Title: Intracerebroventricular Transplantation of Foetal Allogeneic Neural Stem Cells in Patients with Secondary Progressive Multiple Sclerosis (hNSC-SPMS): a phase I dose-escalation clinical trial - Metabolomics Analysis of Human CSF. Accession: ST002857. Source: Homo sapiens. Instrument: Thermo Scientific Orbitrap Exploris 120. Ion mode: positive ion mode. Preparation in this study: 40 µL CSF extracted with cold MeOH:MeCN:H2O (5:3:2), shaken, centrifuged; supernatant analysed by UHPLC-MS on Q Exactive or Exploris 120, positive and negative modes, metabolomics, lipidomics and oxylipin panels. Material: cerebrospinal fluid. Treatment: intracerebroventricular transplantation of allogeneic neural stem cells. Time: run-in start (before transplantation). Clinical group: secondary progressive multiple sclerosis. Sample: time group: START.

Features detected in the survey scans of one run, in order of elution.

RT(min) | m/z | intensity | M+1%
0.92 | 205.0287 | 2.0e5 | -
0.92 | 219.9665 | 2.0e5 | -
0.92 | 245.0767 | 1.4e5 | -
0.92 | 299.0618 | 1.1e5 | -
0.92 | 201.9558 | 9.8e4 | -
0.92 | 125.0711 | 8.0e4 | -
0.92 | 137.5241 | 7.0e4 | -
0.92 | 120.0890 | 6.3e4 | -
0.92 | 159.0652 | 5.0e4 | -
0.92 | 250.0380 | 4.9e5 | -
0.92 | 96.0446 | 2.9e5 | -
0.92 | 260.9724 | 1.6e5 | -
0.92 | 224.0632 | 1.4e5 | -
0.92 | 375.9962 | 1.3e5 | -
0.92 | 261.0581 | 1.1e5 | -
0.92 | 136.0758 | 1.0e5 | -
0.92 | 225.0604 | 8.9e4 | -
0.92 | 262.9695 | 6.4e4 | -
0.92 | 75.0998 | 6.3e4 | -
0.92 | 133.0496 | 5.5e4 | -
0.93 | 165.0546 | 4.7e5 | -
0.93 | 162.0761 | 1.9e5 | -
0.93 | 133.5148 | 1.9e5 | -
0.93 | 593.1581 | 1.8e5 | -
0.93 | 229.9746 | 1.5e5 | -
0.93 | 184.0580 | 1.4e5 | -
0.93 | 173.0808 | 7.0e4 | -
0.93 | 221.0454 | 4.4e4 | -
0.93 | 120.0657 | 4.2e4 | -
0.93 | 154.0475 | 1.6e5 | -
0.93 | 132.0656 | 1.6e5 | -
0.93 | 203.0526 | 1.1e5 | -
0.93 | 158.0812 | 7.0e4 | -
0.94 | 199.0634 | 6.7e4 | -
0.94 | 206.0118 | 6.3e4 | -
0.94 | 88.0043 | 6.2e4 | -
0.94 | 205.0504 | 8.4e4 | -
0.94 | 305.0980 | 2.2e5 | -
0.94 | 327.0800 | 9.6e4 | -
0.94 | 191.0550 | 6.2e4 | -
0.94 | 213.0369 | 5.9e4 | -
0.94 | 283.1904 | 5.8e4 | -
0.94 | 269.0881 | 4.4e4 | -
0.94 | 112.5196 | 4.2e4 | -
0.95 | 181.9959 | 6.1e4 | -
0.95 | 148.0604 | 4.8e4 | -
0.95 | 107.5176 | 4.5e4 | -
0.96 | 169.0971 | 7.3e4 | -
0.96 | 214.0035 | 6.4e4 | -
0.96 | 241.2162 | 5.6e4 | -
0.96 | 71.0290 | 5.1e4 | -
0.97 | 303.2530 | 9.0e4 | -
0.97 | 98.0603 | 4.3e4 | -
0.98 | 170.9816 | 7.9e4 | -
0.98 | 119.0295 | 6.3e4 | -
0.98 | 298.2458 | 4.8e4 | -
0.98 | 173.9776 | 4.4e4 | -
0.98 | 112.5190 | 4.3e4 | -
0.98 | 100.0395 | 5.8e4 | -
0.99 | 120.0809 | 2.7e5 | -
0.99 | 199.9879 | 1.0e5 | -
1.00 | 155.0028 | 5.2e4 | -
1.00 | 87.5057 | 4.9e4 | -
1.00 | 149.0185 | 4.2e4 | -
1.01 | 146.0529 | 7.3e4 | -
1.01 | 98.0162 | 5.4e4 | -
1.01 | 448.2907 | 3.0e5 | -
1.01 | 221.9821 | 1.4e5 | -
1.01 | 109.1014 | 4.8e4 | -
1.02 | 102.5088 | 4.6e4 | -
1.02 | 298.0816 | 8.5e4 | -
1.02 | 129.0547 | 7.4e4 | -
1.02 | 263.2370 | 5.3e4 | -
1.03 | 389.1119 | 1.4e5 | -
1.03 | 341.3050 | 1.4e5 | -
1.03 | 200.0004 | 1.3e5 | -
1.03 | 259.9978 | 8.3e4 | -
1.03 | 204.9794 | 8.3e4 | -
1.03 | 262.0134 | 1.1e5 | -
1.03 | 239.0114 | 8.7e4 | -
1.03 | 119.0294 | 5.4e4 | -
1.03 | 745.1545 | 5.2e4 | -
1.03 | 373.1047 | 4.6e4 | -
1.04 | 197.9848 | 6.9e5 | 7
1.04 | 359.3157 | 3.7e5 | -
1.04 | 333.2908 | 4.5e4 | -
1.04 | 214.9876 | 8.8e4 | -
1.04 | 353.2663 | 8.6e4 | -
1.05 | 140.0683 | 8.5e4 | -
1.05 | 243.0275 | 4.4e4 | -
1.05 | 86.0601 | 1.2e5 | -
1.05 | 224.0670 | 5.8e4 | -
1.06 | 203.9716 | 1.4e5 | -
1.06 | 87.0442 | 9.9e4 | -
1.06 | 119.0293 | 5.5e4 | -
1.06 | 245.0996 | 5.3e4 | -
1.06 | 244.9981 | 2.7e5 | -
1.06 | 218.1387 | 9.1e4 | -
1.06 | 168.0631 | 6.8e4 | -
1.06 | 98.0160 | 4.4e4 | -
1.07 | 146.0812 | 8.5e4 | -
1.07 | 537.1498 | 7.8e4 | -
1.07 | 173.0784 | 6.0e4 | -
1.07 | 100.0141 | 2.0e5 | -
1.07 | 257.1132 | 4.6e4 | -
1.07 | 120.5257 | 5.8e4 | -
1.08 | 112.5197 | 5.8e4 | -
1.08 | 115.0755 | 5.3e4 | -
1.08 | 465.1271 | 1.8e5 | -
1.08 | 129.0660 | 8.7e4 | -
1.09 | 119.5280 | 1.3e5 | -
1.09 | 464.1304 | 2.8e5 | -
1.09 | 98.0161 | 5.5e4 | -
1.10 | 153.0659 | 1.4e5 | -
1.10 | 119.0294 | 6.7e4 | -
1.10 | 327.2531 | 6.6e4 | -
1.10 | 116.5243 | 4.2e4 | -
1.10 | 83.0375 | 8.2e4 | -
1.11 | 100.5130 | 4.5e4 | -
1.11 | 101.0118 | 8.4e4 | -
1.11 | 91.0277 | 5.7e4 | -
1.11 | 355.2844 | 4.9e4 | -
1.12 | 232.9801 | 6.8e5 | -
1.12 | 100.0113 | 5.4e5 | -
1.12 | 172.0055 | 7.0e4 | -
1.12 | 456.1682 | 6.5e4 | -
1.12 | 189.9617 | 6.3e4 | -
1.12 | 217.9566 | 1.7e5 | -
1.12 | 204.9852 | 8.3e4 | -
1.12 | 207.9722 | 4.6e4 | -
1.12 | 250.9907 | 4.5e4 | -
1.12 | 157.9885 | 4.3e4 | -
1.12 | 209.9641 | 8.9e4 | -
1.12 | 116.5243 | 5.8e4 | -
1.12 | 191.9621 | 4.6e4 | -
1.12 | 105.0164 | 4.6e4 | -
1.12 | 176.0318 | 4.6e4 | -
1.13 | 308.8579 | 4.3e4 | -
1.14 | 101.5089 | 1.8e5 | -
1.14 | 234.1319 | 4.3e4 | -
1.14 | 116.0528 | 2.2e5 | -
1.14 | 204.0267 | 1.1e5 | -
1.14 | 391.0912 | 1.0e5 | -
1.14 | 102.0916 | 4.9e4 | -
1.15 | 108.5177 | 1.3e5 | -
1.15 | 702.2141 | 5.1e4 | -
1.16 | 194.0423 | 4.9e4 | -
1.16 | 119.0295 | 7.0e4 | -
1.17 | 90.5071 | 5.6e5 | -
1.17 | 332.2877 | 3.5e5 | -
1.17 | 314.2771 | 1.7e5 | -
1.17 | 91.0060 | 1.3e5 | -
1.18 | 311.2217 | 5.0e4 | -
1.18 | 244.9981 | 9.5e4 | -
1.18 | 480.1573 | 8.9e4 | -
1.18 | 119.0295 | 7.8e4 | -
1.19 | 101.0118 | 7.4e4 | -
1.19 | 116.9621 | 4.5e4 | -
1.19 | 81.5206 | 2.8e5 | -
1.19 | 90.0071 | 1.9e5 | -
1.19 | 155.1067 | 6.3e4 | -
1.19 | 112.5196 | 5.9e4 | -
1.20 | 101.0199 | 5.7e4 | -
1.20 | 113.0295 | 4.3e4 | -
1.20 | 449.2941 | 6.9e4 | -
1.20 | 269.2475 | 5.1e4 | -
1.21 | 155.0028 | 6.4e4 | -
1.21 | 112.5196 | 4.8e4 | -
1.21 | 99.0108 | 1.8e5 | -
1.21 | 234.9470 | 1.5e5 | -
1.21 | 109.5154 | 6.6e4 | -
1.21 | 556.1728 | 5.8e4 | -
1.21 | 129.9790 | 4.6e4 | -
1.21 | 113.0599 | 6.1e4 | -
1.21 | 133.9747 | 5.4e4 | -
1.22 | 155.9935 | 6.1e4 | -
1.22 | 466.1274 | 5.3e4 | -
1.22 | 114.9672 | 7.1e4 | -
1.22 | 131.9037 | 7.0e4 | -
1.23 | 284.2948 | 5.4e4 | -
1.24 | 90.0085 | 6.1e5 | -
1.24 | 101.0102 | 5.3e4 | -
1.24 | 89.0109 | 4.4e4 | -
1.26 | 112.5188 | 4.4e4 | -
1.26 | 119.0294 | 7.7e4 | -
1.26 | 98.0162 | 6.7e4 | -
1.26 | 145.0353 | 5.0e4 | -
1.27 | 249.9573 | 5.3e4 | -
1.27 | 70.0125 | 1.4e5 | -
1.27 | 130.9046 | 5.6e4 | -
1.27 | 235.9598 | 4.9e4 | -
1.28 | 143.0396 | 8.8e4 | -
1.28 | 265.2526 | 6.7e4 | -
1.28 | 297.2425 | 1.9e5 | -
1.28 | 156.9660 | 1.4e5 | -
1.28 | 143.9590 | 8.9e4 | -
1.28 | 105.0164 | 4.6e4 | -
1.29 | 119.0295 | 7.5e4 | -
1.30 | 114.9717 | 1.7e5 | -
1.30 | 68.9935 | 3.8e5 | -
1.30 | 149.0449 | 1.2e5 | -
1.31 | 297.0825 | 3.8e5 | -
1.31 | 184.4854 | 7.8e4 | -
1.31 | 171.9930 | 3.5e5 | -
1.31 | 117.0548 | 1.2e5 | -
1.31 | 467.8015 | 5.0e4 | -
1.32 | 90.5071 | 5.2e5 | -
1.32 | 225.0429 | 4.5e4 | -
1.32 | 112.9670 | 6.8e4 | -
1.32 | 611.1687 | 4.6e4 | -
1.33 | 112.5198 | 5.6e4 | -
1.33 | 117.5302 | 5.5e4 | -
1.33 | 101.0118 | 8.2e4 | -
1.34 | 341.2687 | 1.0e5 | -
1.34 | 367.1501 | 9.1e4 | -
1.34 | 318.8867 | 4.3e4 | -
1.34 | 87.5057 | 4.6e4 | -
1.34 | 99.0125 | 3.8e5 | -
1.34 | 107.5176 | 4.8e4 | -
1.34 | 160.9715 | 4.4e4 | -
1.34 | 73.0648 | 4.2e4 | -
1.35 | 148.9770 | 2.8e5 | -
1.35 | 369.3516 | 8.9e4 | 34
1.35 | 86.0065 | 6.3e4 | -
1.35 | 176.0134 | 8.3e4 | -
1.35 | 256.2352 | 6.2e4 | -
1.35 | 259.8943 | 5.2e4 | -
1.35 | 143.1067 | 4.2e4 | -
1.36 | 91.5048 | 2.1e5 | -
1.36 | 78.9990 | 7.1e4 | -
1.36 | 257.2475 | 5.8e4 | -
1.37 | 84.0809 | 1.3e5 | -
1.37 | 158.0029 | 3.9e5 | -
1.37 | 282.9104 | 6.4e4 | -
1.38 | 98.0162 | 6.7e4 | -
1.38 | 83.0856 | 5.8e4 | -
1.38 | 183.9856 | 7.5e4 | -
1.38 | 262.0921 | 6.2e4 | -
1.38 | 148.0185 | 5.8e4 | -
1.39 | 159.9620 | 6.2e4 | -
1.39 | 251.2006 | 5.4e4 | -
1.39 | 119.0857 | 5.4e5 | -
1.39 | 90.5071 | 5.2e5 | -
1.39 | 101.0963 | 1.7e5 | -
1.39 | 154.9669 | 9.6e4 | -
1.39 | 87.0918 | 8.4e4 | -
1.39 | 140.9618 | 6.0e4 | -
1.39 | 107.0199 | 1.5e5 | -
1.39 | 239.2369 | 1.2e5 | -
1.39 | 162.9981 | 4.5e4 | -
1.40 | 237.2213 | 1.0e5 | -
1.40 | 284.2665 | 6.6e4 | -
1.41 | 294.8628 | 5.4e4 | -
1.42 | 255.2319 | 2.8e5 | -
1.42 | 120.0237 | 6.1e4 | -
1.43 | 201.9909 | 8.5e4 | -
1.43 | 281.0512 | 5.0e4 | -
1.43 | 112.5279 | 4.5e5 | -
1.43 | 157.9738 | 7.2e4 | -
1.43 | 119.0294 | 6.5e4 | -
1.44 | 90.5071 | 5.4e5 | -
1.44 | 101.0599 | 7.4e4 | -
1.44 | 73.0648 | 4.8e4 | -
1.44 | 111.5302 | 4.5e4 | -
1.44 | 120.0809 | 2.8e5 | -
1.44 | 87.0806 | 2.6e5 | -
1.44 | 188.0004 | 8.5e4 | -
1.44 | 170.4879 | 5.4e4 | -
1.44 | 135.0805 | 5.2e4 | -
1.44 | 122.0683 | 4.4e4 | -
1.45 | 276.8967 | 8.6e4 | -
1.45 | 113.0295 | 5.1e4 | -
1.45 | 255.3755 | 4.9e4 | -
1.45 | 160.9720 | 4.4e4 | -
1.46 | 121.0649 | 4.0e5 | -
1.46 | 360.3190 | 1.0e5 | -
1.46 | 77.0011 | 5.1e4 | -
1.47 | 183.9885 | 1.4e5 | -
1.47 | 167.0128 | 4.6e4 | -
1.47 | 97.9689 | 4.3e4 | -
1.47 | 241.8839 | 4.6e4 | -
1.48 | 125.5356 | 4.5e4 | -
1.48 | 130.9665 | 2.9e5 | -
1.48 | 101.0118 | 8.3e4 | -
1.48 | 88.0758 | 6.5e4 | -
1.49 | 142.9591 | 6.8e4 | -
1.50 | 304.8916 | 6.7e4 | -
1.50 | 287.8888 | 1.2e5 | -
1.50 | 130.0080 | 9.3e4 | -
1.51 | 113.5281 | 8.3e4 | -
1.51 | 283.2632 | 2.8e5 | -
1.51 | 151.0754 | 5.2e4 | -
1.52 | 119.0294 | 6.3e4 | -
1.52 | 160.9725 | 4.6e4 | -
1.52 | 169.1223 | 4.7e4 | -
1.52 | 87.5055 | 4.6e4 | -
1.53 | 149.9528 | 4.0e5 | -
1.53 | 112.5198 | 6.5e4 | -
1.54 | 96.9610 | 4.7e4 | -
1.54 | 343.2116 | 3.4e5 | -
1.54 | 119.0294 | 7.0e4 | -
1.55 | 181.9882 | 5.1e4 | -
1.55 | 107.5176 | 4.5e4 | -
1.56 | 142.9619 | 9.5e4 | -
1.57 | 107.0199 | 1.3e5 | -
1.57 | 178.9749 | 4.6e4 | -
1.57 | 155.9935 | 5.3e4 | -
1.57 | 116.5243 | 4.4e4 | -
1.57 | 127.0755 | 5.5e4 | -
1.58 | 167.9634 | 1.4e5 | -
1.58 | 125.0711 | 5.0e4 | -
1.58 | 331.9157 | 4.4e4 | -
1.58 | 151.9497 | 2.2e5 | -
1.59 | 266.8835 | 5.4e4 | -
1.59 | 101.1076 | 5.9e4 | -
1.60 | 100.0759 | 5.6e5 | 6
1.61 | 270.2145 | 4.2e4 | -
1.62 | 153.9485 | 1.5e5 | -
1.62 | 119.0294 | 6.8e4 | -
1.63 | 106.5202 | 4.4e4 | -
1.65 | 292.3757 | 6.7e4 | -
1.65 | 200.9723 | 2.5e5 | -
1.65 | 281.2475 | 1.3e5 | -
1.66 | 303.8838 | 9.9e4 | -
1.66 | 174.9765 | 4.3e4 | -
1.66 | 128.9043 | 5.8e4 | -
1.66 | 101.0118 | 7.3e4 | -
1.67 | 275.8888 | 6.2e4 | -
1.67 | 133.0496 | 4.3e4 | -
1.67 | 176.9719 | 4.6e5 | -
1.67 | 155.9934 | 4.2e4 | -
1.68 | 119.0294 | 5.0e4 | -
1.68 | 177.9671 | 4.2e4 | -
1.68 | 103.0392 | 2.1e5 | -
1.68 | 441.1886 | 7.1e4 | -
1.69 | 156.0421 | 6.3e4 | -
1.69 | 182.9618 | 5.5e4 | -
1.70 | 215.0162 | 7.5e4 | -
1.70 | 267.2683 | 5.8e4 | -
1.70 | 171.1011 | 4.3e4 | -
1.71 | 186.9562 | 7.6e5 | 4
1.71 | 194.1176 | 1.5e5 | -
1.72 | 204.9668 | 1.0e5 | -
1.72 | 184.9609 | 5.3e4 | -
1.73 | 169.9603 | 9.3e4 | -
1.73 | 143.0703 | 5.9e4 | -
1.73 | 247.1665 | 1.4e5 | -
1.74 | 252.0727 | 1.5e5 | -
1.74 | 173.0807 | 6.7e4 | -
1.74 | 144.1019 | 4.4e4 | -
1.74 | 114.5257 | 4.4e4 | -
1.75 | 149.9559 | 1.2e5 | -
1.75 | 243.1828 | 8.0e4 | -
1.75 | 154.0863 | 4.7e4 | -
1.75 | 182.0811 | 5.5e4 | -
1.75 | 219.1068 | 4.3e5 | -
1.75 | 232.1544 | 2.1e5 | -
1.75 | 112.5197 | 5.5e4 | -
1.75 | 101.0599 | 5.5e4 | -
1.76 | 166.0862 | 9.3e4 | -
1.76 | 153.1387 | 5.0e4 | -
1.76 | 217.0641 | 6.6e5 | 6
1.76 | 217.1045 | 2.1e5 | -
1.76 | 173.1284 | 1.2e5 | -
1.76 | 155.1179 | 1.1e5 | -
1.76 | 239.0461 | 9.1e4 | -
1.76 | 195.1227 | 7.2e4 | -
1.77 | 247.1289 | 2.2e5 | -
1.77 | 157.0835 | 1.6e5 | -
1.77 | 229.1547 | 6.1e4 | -
1.77 | 258.2176 | 2.0e5 | -
1.77 | 136.1121 | 1.2e5 | -
1.77 | 126.0914 | 8.6e4 | -
1.77 | 147.9774 | 4.9e4 | -
1.77 | 172.0968 | 4.7e4 | -
1.77 | 174.1125 | 4.6e4 | -
1.77 | 165.9829 | 4.2e4 | -
1.78 | 199.9879 | 2.5e5 | -
1.78 | 239.1489 | 2.3e5 | -
1.78 | 261.1309 | 2.3e5 | -
1.78 | 146.1175 | 9.4e4 | -
1.78 | 145.9792 | 7.3e4 | -
1.78 | 282.2792 | 7.2e4 | -
1.78 | 560.1320 | 5.7e4 | -
1.78 | 100.1123 | 5.1e4 | -
1.78 | 189.9797 | 4.8e4 | -
1.78 | 261.1445 | 2.1e5 | -
1.78 | 156.1019 | 1.2e5 | -
1.78 | 159.0917 | 7.9e4 | -
1.78 | 173.0808 | 6.2e4 | -
1.78 | 169.0971 | 4.9e4 | -
1.79 | 316.2119 | 5.2e5 | 16
1.79 | 181.0720 | 2.4e5 | -
1.79 | 115.0755 | 9.3e4 | -
1.79 | 195.1128 | 5.9e5 | 12
1.79 | 244.1544 | 3.2e5 | -
1.79 | 283.1752 | 1.2e5 | -
1.79 | 169.1336 | 9.9e4 | -
1.79 | 209.1648 | 8.6e4 | -
1.79 | 630.1923 | 6.9e4 | -
